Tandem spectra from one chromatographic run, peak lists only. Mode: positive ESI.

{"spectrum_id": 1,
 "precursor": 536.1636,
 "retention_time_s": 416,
 "mz": [281.0500, 536.1641, 503.1031, 415.0353, 519.1395, 299.0620, 326.9654, 341.0164, 147.0655, 149.0443, 221.0824, 265.0181, 344.9796, 359.0300, 223.0619, 207.0329, 73.0483, 297.0802, 225.0437, 324.9859, 248.9878, 266.9989, 239.0954, 399.0009],
 "relInt": [100, 83, 40, 32, 23, 22, 20, 12, 11, 8, 8, 5, 4, 3, 3, 2, 2, 2, 2, 2, 2, 1, 1, 1]}

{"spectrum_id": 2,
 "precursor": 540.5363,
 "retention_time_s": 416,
 "mz": [522.5136, 265.2712, 266.2747, 264.2675, 507.1003, 283.0484, 523.1360, 285.0468, 504.5011, 419.0332, 284.0491, 283.2818, 282.0515, 301.0602, 281.0498, 284.2862, 418.0338, 328.9639, 330.9663, 282.2776, 521.5130, 303.0554, 329.9654, 253.2723, 345.0089, 343.0140, 149.0639, 254.2713],
 "relInt": [100, 41, 24, 24, 23, 22, 15, 12, 10, 8, 7, 6, 6, 5, 5, 3, 3, 3, 3, 3, 3, 3, 3, 3, 3, 2, 2, 2]}

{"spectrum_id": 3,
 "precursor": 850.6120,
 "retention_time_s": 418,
 "mz": [850.6198, 792.5657, 651.5328, 184.0719, 790.5197, 768.5716, 627.5312, 185.0751, 568.3283, 186.0766, 836.6129, 747.4865, 355.0695, 747.4664, 577.5332],
 "relInt": [100, 29, 18, 13, 4, 3, 2, 1, 1, 1, 1, 1, 1, 1, 1]}

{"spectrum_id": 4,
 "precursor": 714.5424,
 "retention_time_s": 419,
 "mz": [714.5352, 337.2725, 378.2763, 325.2742, 573.5154, 376.2650, 390.2621, 339.2839, 280.3037, 599.4953, 573.4971, 551.4935, 460.2801, 455.3368, 441.3280, 386.2825, 339.2959, 293.2797, 71.0880, 537.4697],
 "relInt": [100, 51, 22, 17, 17, 6, 4, 4, 3, 3, 3, 3, 2, 2, 2, 2, 2, 2, 1, 1]}

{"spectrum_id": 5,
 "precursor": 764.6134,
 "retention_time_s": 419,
 "mz": [623.5327, 184.0725, 603.5365, 387.2858, 579.5302, 378.2738, 744.6221, 204.0412, 762.1579],
 "relInt": [100, 69, 27, 24, 18, 11, 6, 5, 3]}

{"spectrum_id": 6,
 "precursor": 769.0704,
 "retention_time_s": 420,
 "mz": [627.5308, 341.3041, 628.5417, 330.2788, 203.1787, 625.5195, 629.1725, 395.3141, 269.2258, 361.2727, 482.3214, 267.2673, 766.0778, 310.3095],
 "relInt": [100, 30, 16, 3, 3, 3, 2, 2, 2, 2, 1, 1, 1, 1]}

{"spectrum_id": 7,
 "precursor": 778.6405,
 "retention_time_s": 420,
 "mz": [720.5865, 627.5314, 628.5352, 769.5546, 770.5621, 629.5422, 184.0722, 637.5526, 341.3061, 768.5546, 395.3176, 630.5315, 630.5515, 361.2765, 771.5623, 388.2948, 342.3084, 203.1829, 192.2006, 185.0750, 285.2811, 771.5298],
 "relInt": [100, 35, 25, 23, 21, 16, 16, 15, 14, 12, 4, 3, 2, 2, 2, 2, 2, 1, 1, 1, 1, 1]}

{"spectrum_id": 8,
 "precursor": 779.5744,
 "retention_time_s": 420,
 "mz": [721.5878, 779.5804, 720.5836, 638.5594, 184.0739, 629.5406, 627.5168, 628.5230, 627.5438, 773.5912, 770.5951, 185.0762, 414.3061, 638.5895, 771.5572, 629.5212, 584.2491, 125.0023],
 "relInt": [100, 30, 29, 28, 19, 10, 7, 6, 6, 4, 4, 4, 4, 4, 3, 2, 1, 1]}

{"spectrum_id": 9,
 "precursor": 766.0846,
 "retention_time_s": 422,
 "mz": [744.5480, 627.5377, 604.5344, 745.5464, 628.5380, 341.3032, 603.5108, 627.5198, 746.5640, 603.5351, 184.0741, 605.5477, 580.5353, 745.5702, 378.2837, 624.5483, 379.2739, 342.3081, 628.5120, 744.5762, 185.0741],
 "relInt": [100, 95, 91, 90, 73, 44, 37, 35, 32, 32, 23, 21, 21, 18, 17, 16, 13, 12, 11, 9, 9]}

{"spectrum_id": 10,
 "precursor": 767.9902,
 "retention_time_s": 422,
 "mz": [627.5319, 341.3039],
 "relInt": [100, 11]}

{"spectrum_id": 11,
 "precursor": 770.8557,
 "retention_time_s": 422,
 "mz": [629.5370, 628.5355, 627.5323, 342.3079, 341.3043, 343.3112, 768.0816, 331.2819, 203.1793, 184.0730],
 "relInt": [100, 27, 20, 11, 8, 7, 2, 1, 1, 1]}

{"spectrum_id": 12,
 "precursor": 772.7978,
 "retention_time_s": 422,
 "mz": [631.5461, 629.5386, 630.5394, 184.0726, 342.3061, 343.3110, 628.5383, 344.3137, 341.3038, 627.5365, 603.5379, 345.3177, 770.0826],
 "relInt": [100, 44, 26, 8, 6, 6, 5, 3, 3, 2, 1, 1, 1]}

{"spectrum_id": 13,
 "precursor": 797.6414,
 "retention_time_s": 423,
 "mz": [797.6366, 184.0728, 656.5575, 655.5549, 654.5501, 185.0753, 779.6307, 795.0640],
 "relInt": [100, 26, 17, 4, 3, 1, 1, 1]}

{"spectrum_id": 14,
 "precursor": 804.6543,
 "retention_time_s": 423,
 "mz": [746.6022, 184.0728, 804.6501],
 "relInt": [100, 17, 16]}

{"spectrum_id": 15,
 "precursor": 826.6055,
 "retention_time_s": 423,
 "mz": [826.6030, 627.5310, 768.5507, 341.3044, 184.0733, 59.0629, 823.9698, 544.3812, 198.0888],
 "relInt": [100, 59, 44, 4, 3, 2, 1, 1, 1]}

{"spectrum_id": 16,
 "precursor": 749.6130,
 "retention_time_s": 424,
 "mz": [749.6114, 184.0731, 552.5048, 313.2729, 314.2773, 185.0762, 186.0769, 570.5144, 551.5037, 608.5557, 606.5406, 385.2770, 386.2787, 747.2094, 732.5740, 187.0835, 569.5082],
 "relInt": [100, 15, 11, 9, 7, 6, 4, 3, 2, 1, 1, 1, 1, 1, 1, 1, 1]}

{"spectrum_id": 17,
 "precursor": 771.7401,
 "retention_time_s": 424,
 "mz": [630.5452, 628.5370, 629.5418, 184.0734, 342.3085, 343.3113, 341.3049, 344.3144, 627.5333],
 "relInt": [100, 21, 20, 6, 5, 4, 2, 2, 2]}

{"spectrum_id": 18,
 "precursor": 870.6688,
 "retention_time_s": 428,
 "mz": [812.6174, 870.6667, 184.0747, 685.5958, 729.5810, 810.5781, 810.4817],
 "relInt": [100, 20, 12, 5, 4, 2, 1]}

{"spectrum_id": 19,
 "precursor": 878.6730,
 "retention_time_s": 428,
 "mz": [820.6173, 878.6682, 184.0740],
 "relInt": [100, 13, 10]}

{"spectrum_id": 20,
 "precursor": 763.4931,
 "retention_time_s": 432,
 "mz": [184.0730, 185.0763, 124.9996, 761.1618],
 "relInt": [100, 14, 3, 2]}

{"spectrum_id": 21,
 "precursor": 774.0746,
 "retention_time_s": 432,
 "mz": [184.0727, 755.6202, 632.5596, 593.5686, 575.5588, 264.2678, 185.0756, 630.5492, 265.2711, 592.5604, 631.5544, 577.5712, 563.5539, 574.5518, 611.5756, 771.1381, 612.5882],
 "relInt": [100, 85, 50, 33, 27, 13, 13, 12, 9, 6, 6, 6, 5, 5, 4, 3, 3]}

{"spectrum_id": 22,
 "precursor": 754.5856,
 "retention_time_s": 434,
 "mz": [613.5511, 362.2765, 363.2802, 393.2964, 361.2742, 392.2914, 394.2957, 574.5521, 264.2691, 736.5602, 612.5418, 486.2914, 592.5681, 485.2875, 576.5710, 295.3172, 203.1805, 308.3011, 270.2309, 269.2289, 294.3139, 611.5471, 595.5464, 307.2997, 484.2850],
 "relInt": [100, 44, 27, 26, 26, 17, 13, 9, 5, 5, 4, 3, 3, 3, 2, 2, 2, 2, 2, 2, 2, 2, 2, 1, 1]}

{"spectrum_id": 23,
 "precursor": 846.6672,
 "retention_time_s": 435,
 "mz": [788.6139, 846.6673, 184.0730],
 "relInt": [100, 13, 12]}

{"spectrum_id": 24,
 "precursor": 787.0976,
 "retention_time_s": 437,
 "mz": [184.0735, 185.0764, 768.6437, 125.0000, 784.1266, 86.0975],
 "relInt": [100, 19, 6, 4, 2, 2]}

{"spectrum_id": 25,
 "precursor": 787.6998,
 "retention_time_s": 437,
 "mz": [184.0738, 185.0767, 186.0781, 769.6491, 785.1291, 125.0000],
 "relInt": [100, 29, 11, 6, 4, 2]}

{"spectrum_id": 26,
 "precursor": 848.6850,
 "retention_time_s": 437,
 "mz": [790.6198, 848.6800, 184.0738, 789.6154, 185.0766],
 "relInt": [100, 53, 14, 13, 2]}

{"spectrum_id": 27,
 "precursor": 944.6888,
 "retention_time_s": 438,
 "mz": [926.6927, 944.6945, 602.5849, 764.6437, 262.2545, 782.6559, 620.6016, 584.5806, 572.5790, 790.5881, 280.2636, 926.5873, 788.6111, 884.5815, 830.6873, 812.6607],
 "relInt": [100, 95, 81, 42, 21, 19, 18, 13, 5, 4, 3, 2, 2, 1, 1, 1]}

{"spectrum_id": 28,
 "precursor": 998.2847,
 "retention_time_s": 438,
 "mz": [998.2857, 371.1013, 355.0702, 429.0875, 445.1188, 963.2461, 503.1056, 341.0176, 281.0511, 519.1401, 359.0280, 297.0832, 223.0627, 299.0623, 415.0354, 266.9987, 656.6123, 221.0844, 725.1644, 741.1908, 285.0111, 593.1542, 947.2188, 980.7198, 295.1045],
 "relInt": [100, 25, 23, 19, 17, 14, 10, 6, 5, 3, 2, 2, 2, 1, 1, 1, 1, 1, 1, 1, 1, 1, 1, 1, 1]}

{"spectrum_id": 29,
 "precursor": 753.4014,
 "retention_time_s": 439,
 "mz": [361.2735, 362.2773, 392.2924, 612.5422, 393.2948, 611.5413, 735.5466, 294.3158, 484.2817, 485.2850, 307.2990, 203.1783, 308.3042, 269.2268, 466.3297, 295.3181, 270.2283, 133.1002, 467.3356, 119.0849, 131.0853, 171.1172, 121.1008, 330.2758, 204.1825, 157.1008, 449.3203, 331.2871],
 "relInt": [100, 82, 71, 52, 46, 14, 8, 8, 8, 8, 6, 6, 4, 4, 4, 3, 3, 2, 2, 2, 2, 2, 2, 2, 2, 2, 1, 1]}

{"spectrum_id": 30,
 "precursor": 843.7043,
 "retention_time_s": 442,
 "mz": [785.6507, 184.0735],
 "relInt": [100, 19]}

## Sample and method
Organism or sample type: Mus musculus
Sample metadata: material: Kidney; health: diabetic; genotype: db/db diabetic; method: positive ion mode
Dataset: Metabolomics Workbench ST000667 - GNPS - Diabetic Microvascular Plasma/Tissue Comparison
